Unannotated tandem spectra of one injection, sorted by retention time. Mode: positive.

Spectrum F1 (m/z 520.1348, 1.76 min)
    (175.0029,235)
    (177.0579,507)
    (178.0667,184)
    (191.0228,206)
    (192.0317,191)
    (192.0987,250)
    (193.0504,1000)
    (195.0347,221)
    (197.0843,265)
    (215.0326,412)
    (227.0977,272)
    (261.0049,198)
    (296.0586,191)
    (303.0149,198)
    (309.0751,213)
    (331.1012,559)
    (339.9430,235)
    (341.1224,257)
    (355.0899,309)
    (355.1095,302)
    (371.1209,243)
    (396.8770,213)
    (398.1068,198)
    (400.2723,206)
    (428.5161,221)
    (442.9836,198)
    (461.9567,294)
    (495.0943,198)
    (498.5042,382)
    (498.9462,228)
    (498.9923,198)
    (499.5186,316)
    (501.0909,257)
    (502.1072,191)
    (511.1791,221)
    (517.3067,191)

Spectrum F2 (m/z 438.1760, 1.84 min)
    (85.0261,181)
    (121.0277,246)
    (145.1042,196)
    (159.1433,136)
    (175.0380,211)
    (184.9354,196)
    (190.0881,276)
    (191.1181,161)
    (204.0603,221)
    (227.0665,186)
    (233.9361,166)
    (256.9770,166)
    (257.0441,151)
    (258.1098,226)
    (276.1269,387)
    (277.0291,136)
    (304.9663,156)
    (305.0739,146)
    (342.1375,156)
    (343.1772,166)
    (350.0483,136)
    (350.8841,146)
    (351.8229,151)
    (352.1411,347)
    (353.1446,151)
    (357.8473,141)
    (358.0411,166)
    (374.1472,171)
    (378.8741,156)
    (381.0547,151)
    (386.0789,136)
    (394.1498,367)
    (395.1474,156)
    (398.8815,151)
    (420.1314,241)
    (438.1802,1000)

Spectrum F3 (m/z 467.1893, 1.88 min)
    (121.0651,148)
    (127.0395,78)
    (151.0388,455)
    (152.0404,49)
    (152.1051,102)
    (153.1099,43)
    (160.0751,43)
    (161.1323,30)
    (169.0523,32)
    (176.0709,290)
    (190.0880,68)
    (218.1201,31)
    (245.0645,44)
    (253.0679,35)
    (271.0418,29)
    (286.0508,47)
    (289.0526,715)
    (290.0522,61)
    (313.0943,50)
    (314.0947,33)
    (351.0933,34)
    (389.1345,34)
    (423.0988,30)
    (464.1351,38)
    (464.1891,232)
    (465.2194,418)
    (467.1877,1000)

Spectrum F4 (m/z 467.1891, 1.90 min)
    (105.0736,25)
    (151.0373,156)
    (152.1023,29)
    (153.1274,24)
    (161.1305,37)
    (176.0704,86)
    (181.0789,25)
    (203.0523,29)
    (229.0874,25)
    (245.0610,40)
    (253.1104,26)
    (289.0512,598)
    (290.0586,76)
    (313.0895,28)
    (314.0949,36)
    (464.1889,76)
    (465.1730,29)
    (465.2231,213)
    (467.1879,1000)

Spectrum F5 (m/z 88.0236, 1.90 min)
    (77.9991,1000)

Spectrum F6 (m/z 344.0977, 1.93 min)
    (91.0580,94)
    (106.0690,56)
    (126.9790,99)
    (134.0591,1000)
    (135.0686,96)
    (146.0374,64)
    (146.9985,88)
    (161.1319,58)
    (163.0797,58)
    (175.0783,102)
    (181.0885,67)
    (184.9723,88)
    (185.0640,61)
    (191.0264,82)
    (191.1005,73)
    (192.0281,58)
    (198.9962,73)
    (240.9987,82)
    (243.1689,67)
    (249.1051,64)
    (249.9092,70)
    (253.0365,79)
    (264.0593,99)
    (268.0667,117)
    (272.0548,70)
    (274.0332,67)
    (275.0756,64)
    (281.0044,64)
    (289.0239,96)
    (292.1015,73)
    (301.0662,70)
    (323.0289,64)
    (324.0531,99)
    (325.1117,79)
    (335.0547,105)
    (344.0980,386)

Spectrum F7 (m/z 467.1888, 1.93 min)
    (81.0690,34)
    (109.0310,34)
    (119.0825,33)
    (123.0406,32)
    (134.0603,45)
    (135.0464,71)
    (147.0441,34)
    (148.0772,34)
    (161.0612,63)
    (161.1300,41)
    (170.0041,44)
    (175.1083,45)
    (188.0446,40)
    (204.9835,34)
    (227.0576,40)
    (229.0207,42)
    (234.1606,36)
    (237.0265,32)
    (245.0642,50)
    (246.0495,32)
    (257.9520,36)
    (267.0985,37)
    (271.1114,66)
    (272.1092,50)
    (274.0756,33)
    (289.0560,394)
    (290.0695,45)
    (295.1019,34)
    (303.9437,32)
    (337.0632,48)
    (348.0259,33)
    (424.1991,40)
    (429.0503,53)
    (452.0603,36)
    (456.5367,44)
    (467.1861,1000)

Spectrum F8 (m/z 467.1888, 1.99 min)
    (119.0834,17)
    (161.1322,39)
    (245.0596,36)
    (271.0406,28)
    (289.0533,352)
    (290.0562,32)
    (415.1597,50)
    (423.1988,28)
    (467.1887,1000)

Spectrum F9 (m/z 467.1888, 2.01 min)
    (79.0581,38)
    (85.0333,31)
    (109.0258,30)
    (109.1046,23)
    (121.0297,28)
    (136.1198,26)
    (145.0510,33)
    (153.1275,64)
    (156.0733,34)
    (159.0264,25)
    (161.0974,26)
    (162.1333,22)
    (177.0697,22)
    (178.0844,27)
    (203.0521,30)
    (207.0663,35)
    (218.0258,25)
    (219.0179,40)
    (239.0547,25)
    (245.0591,45)
    (258.0851,36)
    (272.0763,23)
    (289.0528,467)
    (290.0655,28)
    (290.1564,23)
    (306.1292,29)
    (352.9066,27)
    (353.3248,23)
    (381.9883,37)
    (392.6851,29)
    (423.3434,24)
    (424.1129,25)
    (446.8122,25)
    (449.1439,26)
    (465.1251,28)
    (467.1898,1000)

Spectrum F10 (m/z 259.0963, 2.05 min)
    (135.0485,17)
    (158.0719,17)
    (161.0601,35)
    (172.9684,23)
    (173.0207,17)
    (177.0052,28)
    (177.0566,20)
    (190.0570,55)
    (191.0332,23)
    (193.0450,20)
    (201.0373,24)
    (202.1664,22)
    (203.0269,26)
    (204.0378,17)
    (205.0268,40)
    (205.0482,81)
    (214.0538,23)
    (216.0578,17)
    (216.9410,23)
    (217.0504,103)
    (218.0527,24)
    (218.0874,24)
    (226.0924,29)
    (229.0502,153)
    (229.0816,29)
    (232.1215,29)
    (234.9489,66)
    (243.0678,28)
    (243.1047,69)
    (244.0653,35)
    (245.0605,23)
    (246.1212,18)
    (252.8823,17)
    (252.9447,28)
    (254.9565,19)
    (259.0981,1000)

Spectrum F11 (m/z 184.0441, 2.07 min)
    (97.9690,80)
    (109.0644,91)
    (113.9640,275)
    (115.9806,91)
    (116.9362,56)
    (120.9483,80)
    (138.9626,70)
    (141.9573,206)
    (142.9625,59)
    (142.9849,108)
    (145.0153,70)
    (159.9678,1000)
    (161.0324,157)
    (161.9663,73)
    (161.9989,66)
    (165.0491,91)
    (166.9644,49)
    (170.0429,202)
    (172.9678,80)
    (174.9743,70)
    (176.0374,73)
    (177.9798,143)

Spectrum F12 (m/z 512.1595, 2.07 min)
    (175.0400,108)
    (187.0774,49)
    (229.0858,1000)
    (230.0872,175)
    (281.0787,42)
    (391.1393,194)

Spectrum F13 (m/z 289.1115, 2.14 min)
    (85.0283,269)
    (135.0534,260)
    (156.8872,202)
    (169.0988,202)
    (188.0015,202)
    (188.0715,192)
    (190.0865,250)
    (190.1785,298)
    (192.0666,202)
    (197.0793,221)
    (200.0719,327)
    (201.0000,308)
    (218.0812,961)
    (219.9154,327)
    (225.0691,298)
    (226.1066,250)
    (227.0584,202)
    (228.0435,192)
    (230.1256,365)
    (232.0978,356)
    (237.0294,500)
    (238.0368,394)
    (242.0838,404)
    (244.1256,202)
    (246.1329,269)
    (251.0429,260)
    (251.0683,1000)
    (253.0778,490)
    (255.8952,240)
    (262.9895,221)
    (267.0076,250)
    (268.0720,250)
    (269.9188,240)
    (272.1278,356)
    (275.0752,202)
    (277.0929,192)

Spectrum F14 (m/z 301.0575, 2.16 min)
    (85.0270,189)
    (97.0272,214)
    (98.9752,85)
    (121.0286,99)
    (126.1404,110)
    (133.0962,79)
    (153.0260,79)
    (153.0568,227)
    (164.9823,88)
    (191.0428,137)
    (195.0309,85)
    (212.0378,126)
    (212.9267,93)
    (225.0382,79)
    (227.0204,112)
    (229.0451,79)
    (234.1038,82)
    (243.0219,79)
    (245.0854,82)
    (250.0130,82)
    (259.0524,101)
    (259.0926,93)
    (276.0949,85)
    (276.9544,88)
    (277.9345,115)
    (279.0551,134)
    (279.0956,88)
    (280.1077,142)
    (288.0684,162)
    (288.9623,101)
    (289.0597,88)
    (289.1147,1000)
    (289.9208,93)
    (290.0781,233)
    (299.0872,332)
    (301.0536,107)

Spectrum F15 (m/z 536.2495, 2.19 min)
    (100.9773,26)
    (109.0332,31)
    (121.0290,181)
    (121.0647,77)
    (122.0670,40)
    (133.0545,29)
    (147.1187,33)
    (152.1085,129)
    (153.1095,48)
    (161.0977,35)
    (161.1285,29)
    (183.0291,28)
    (191.1461,23)
    (195.0652,59)
    (205.0853,59)
    (207.0640,26)
    (213.0762,402)
    (223.0961,363)
    (224.1003,50)
    (225.1422,21)
    (281.0842,22)
    (283.0750,21)
    (292.8255,24)
    (300.1122,20)
    (367.1368,59)
    (375.1306,29)
    (385.1515,24)
    (419.1078,27)
    (459.1446,23)
    (518.1979,25)
    (520.0103,35)
    (533.2371,24)
    (534.1876,21)
    (534.2311,23)
    (534.2973,20)
    (536.2493,1000)

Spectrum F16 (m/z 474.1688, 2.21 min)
    (126.0226,139)
    (127.0327,408)
    (175.0394,67)
    (177.0549,42)
    (185.0978,1000)
    (186.1028,330)
    (187.0399,53)
    (203.0707,286)
    (204.0749,44)
    (223.0594,64)
    (230.0950,81)
    (245.0796,53)
    (430.1785,883)
    (431.1794,241)
    (432.1819,59)
    (474.1701,698)

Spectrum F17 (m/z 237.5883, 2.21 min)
    (127.0315,272)
    (175.0392,208)
    (186.1050,287)
    (187.0385,99)
    (187.1061,61)
    (203.0712,1000)
    (204.0716,155)
    (230.0950,548)
    (231.0957,61)

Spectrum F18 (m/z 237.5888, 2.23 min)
    (119.0485,43)
    (127.0320,376)
    (147.0447,46)
    (160.9892,41)
    (161.1366,48)
    (175.0376,218)
    (185.1001,72)
    (186.1058,307)
    (187.0373,178)
    (187.1121,86)
    (203.0698,1000)
    (204.0747,85)
    (205.0773,43)
    (219.1696,63)
    (230.0953,376)
    (231.0948,101)
    (232.0931,49)

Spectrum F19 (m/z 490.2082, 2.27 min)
    (121.0664,89)
    (145.0283,190)
    (149.0605,80)
    (152.1076,200)
    (177.0538,1000)
    (178.0598,85)
    (321.0956,108)
    (339.1083,67)
    (490.2077,865)

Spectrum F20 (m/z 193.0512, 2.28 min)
    (115.0506,65)
    (128.0643,99)
    (133.0250,46)
    (133.0824,53)
    (137.0627,85)
    (146.0345,58)
    (149.0611,43)
    (150.0322,60)
    (169.0282,77)
    (170.0380,63)
    (170.9566,63)
    (177.0065,46)
    (178.0242,213)
    (178.0606,75)
    (179.0364,85)
    (193.0480,1000)

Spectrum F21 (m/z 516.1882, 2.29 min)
    (119.0493,95)
    (121.0646,99)
    (127.0412,48)
    (147.0423,86)
    (152.1079,101)
    (175.0401,430)
    (207.0640,1000)
    (234.1130,353)
    (351.1061,67)
    (516.1873,298)

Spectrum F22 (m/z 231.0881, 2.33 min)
    (132.0621,350)
    (147.0530,463)
    (150.0935,213)
    (154.0740,350)
    (155.0568,250)
    (161.0494,225)
    (173.0606,325)
    (175.0410,900)
    (176.0407,275)
    (188.0457,262)
    (188.0789,175)
    (189.0445,475)
    (194.0337,537)
    (197.0650,475)
    (208.9565,213)
    (209.9530,300)
    (211.0584,300)
    (213.0552,262)
    (214.0487,200)
    (215.0712,525)
    (215.1068,412)
    (229.0851,1000)
    (231.0881,762)

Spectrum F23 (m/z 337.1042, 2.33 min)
    (89.0590,54)
    (98.9741,48)
    (121.1020,59)
    (134.9947,46)
    (176.9865,57)
    (177.0556,50)
    (202.0498,57)
    (203.0250,48)
    (203.0595,61)
    (209.0830,70)
    (211.9957,46)
    (212.1109,50)
    (215.1197,94)
    (216.9902,65)
    (220.2532,52)
    (224.2437,57)
    (229.0829,70)
    (233.0599,67)
    (244.1299,61)
    (254.0416,59)
    (276.1261,52)
    (277.1812,48)
    (288.0612,48)
    (292.7007,50)
    (295.9222,50)
    (296.8947,57)
    (300.0870,65)
    (311.2228,54)
    (313.0712,46)
    (314.0842,98)
    (314.9296,122)
    (316.0978,54)
    (318.1180,48)
    (318.2954,70)
    (326.0603,107)
    (337.1016,1000)

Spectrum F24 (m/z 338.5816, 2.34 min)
    (77.9885,360)
    (79.0386,372)
    (85.0288,360)
    (118.0076,523)
    (158.0590,302)
    (161.0573,267)
    (163.1529,442)
    (165.0867,418)
    (172.9901,407)
    (203.0202,395)
    (226.1286,302)
    (227.0699,349)
    (233.1568,349)
    (234.0389,291)
    (236.9533,291)
    (237.0688,325)
    (241.2175,279)
    (246.1131,267)
    (253.0299,302)
    (254.0437,314)
    (258.1094,314)
    (266.0370,314)
    (287.0792,372)
    (294.0637,314)
    (295.0700,314)
    (313.0677,744)
    (316.0854,325)
    (317.0985,267)
    (324.1115,407)
    (324.9650,314)
    (326.0458,488)
    (327.0768,1000)
    (327.1320,314)
    (329.8192,314)
    (336.0886,407)
    (336.9982,360)

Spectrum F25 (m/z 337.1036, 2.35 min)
    (85.0302,72)
    (147.0419,78)
    (162.0334,66)
    (163.0703,78)
    (165.0159,75)
    (181.0325,96)
    (183.0624,66)
    (189.0101,114)
    (200.0691,84)
    (209.0565,93)
    (215.0388,78)
    (218.0873,102)
    (221.0601,78)
    (224.0649,66)
    (227.1071,78)
    (229.0369,84)
    (234.0596,120)
    (245.0528,153)
    (248.0618,75)
    (249.0922,84)
    (258.0476,66)
    (260.0965,72)
    (264.0825,195)
    (264.1689,72)
    (275.0918,90)
    (276.0981,66)
    (276.1251,162)
    (279.0925,84)
    (286.9386,78)
    (288.0665,90)
    (289.0844,93)
    (290.1357,99)
    (313.0659,162)
    (316.0739,120)
    (327.0703,84)
    (337.1027,1000)

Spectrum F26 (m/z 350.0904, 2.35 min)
    (167.0231,43)
    (177.0050,68)
    (178.0295,43)
    (186.9449,47)
    (190.0577,54)
    (203.0281,56)
    (204.0384,45)
    (209.0231,66)
    (215.0278,73)
    (225.0170,48)
    (236.0349,114)
    (236.0875,62)
    (245.0384,114)
    (254.0433,244)
    (267.0489,43)
    (268.0656,47)
    (273.0749,63)
    (283.0592,112)
    (284.0621,48)
    (285.0688,65)
    (295.0736,44)
    (309.0707,43)
    (313.0689,368)
    (314.0757,74)
    (317.9771,56)
    (318.0679,139)
    (325.0731,65)
    (327.0730,1000)
    (327.8080,61)
    (328.0801,74)
    (328.1558,43)
    (329.0656,88)
    (336.0783,592)
    (338.1096,52)
    (339.0848,101)
    (343.0835,47)

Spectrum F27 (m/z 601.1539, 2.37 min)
    (85.0298,66)
    (103.0429,32)
    (177.0543,36)
    (183.0770,32)
    (207.0603,84)
    (283.0608,37)
    (285.0699,25)
    (313.0760,104)
    (335.0459,28)
    (349.0673,25)
    (351.0163,47)
    (353.0341,29)
    (365.0611,33)
    (369.0203,34)
    (387.0414,127)
    (405.0469,86)
    (411.0484,49)
    (415.1069,42)
    (417.0348,41)
    (419.0559,30)
    (429.0600,30)
    (433.1127,75)
    (435.0705,38)
    (437.0823,122)
    (438.0888,48)
    (455.0939,204)
    (456.0976,76)
    (489.0755,87)
    (525.1192,30)
    (525.6199,76)
    (579.1596,45)
    (598.1474,309)
    (598.3555,32)
    (598.6482,169)
    (599.1460,40)
    (601.1547,1000)

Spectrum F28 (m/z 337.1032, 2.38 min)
    (119.0509,86)
    (129.0553,86)
    (147.0448,75)
    (149.0606,80)
    (172.9727,60)
    (205.9315,95)
    (207.0275,86)
    (224.1439,121)
    (234.1378,66)
    (238.0139,57)
    (240.9580,80)
    (248.9457,57)
    (249.0551,60)
    (260.9583,57)
    (261.0010,101)
    (263.1603,72)
    (276.9091,80)
    (283.0595,66)
    (294.9174,101)
    (295.9207,83)
    (309.0251,57)
    (312.9327,86)
    (313.0505,121)
    (314.9349,75)
    (315.1090,66)
    (317.0548,57)
    (318.0678,89)
    (326.0605,164)
    (327.0777,124)
    (328.0688,95)
    (335.1362,66)
    (337.1057,1000)

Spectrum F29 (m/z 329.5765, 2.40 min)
    (85.0270,1000)
    (103.0361,328)
    (111.0474,202)
    (116.9892,396)
    (130.0619,202)
    (130.9987,246)
    (149.0607,440)
    (167.0714,351)
    (187.0367,231)
    (188.0250,470)
    (191.0054,224)
    (191.0333,433)
    (193.0917,209)
    (200.0282,239)
    (203.0305,343)
    (209.0263,224)
    (224.0339,403)
    (228.0331,440)
    (242.0575,216)
    (243.0710,269)
    (245.0349,410)
    (246.0482,381)
    (254.0382,597)
    (258.0405,216)
    (276.0082,313)
    (279.2304,246)
    (295.0321,202)
    (297.0789,284)
    (298.3343,284)
    (299.2190,261)
    (307.0938,209)
    (309.0624,612)
    (313.0715,299)
    (318.0604,828)
    (320.0652,366)
    (327.0692,649)

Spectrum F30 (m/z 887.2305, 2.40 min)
    (81.0318,119)
    (114.8711,135)
    (277.0477,123)
    (283.0590,459)
    (313.0714,459)
    (337.0740,410)
    (368.0820,143)
    (369.0333,217)
    (370.0224,131)
    (379.0792,143)
    (387.0434,402)
    (397.0927,246)
    (399.0428,225)
    (405.0535,119)
    (406.0600,123)
    (415.1094,152)
    (423.0213,156)
    (433.1129,1000)
    (434.1241,397)
    (457.2370,205)
    (489.0751,135)
    (501.1762,123)
    (502.0971,127)
    (521.0403,139)
    (546.9221,119)
    (579.1720,762)
    (580.1735,361)
    (599.6660,119)
    (601.1447,361)
    (601.1841,152)
    (618.1393,148)
    (620.7052,213)
    (663.0764,312)
    (748.6520,160)
    (783.1276,139)
    (885.3185,148)

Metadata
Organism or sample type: Citrus sinensis
Mass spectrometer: maXis 4G
Preparation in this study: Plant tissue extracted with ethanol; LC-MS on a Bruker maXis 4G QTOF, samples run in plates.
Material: Roots
Hlb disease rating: 1.5
Health: Survivor
Genotype: rootstock: Sour Orange
Strain: Parson Brown
Data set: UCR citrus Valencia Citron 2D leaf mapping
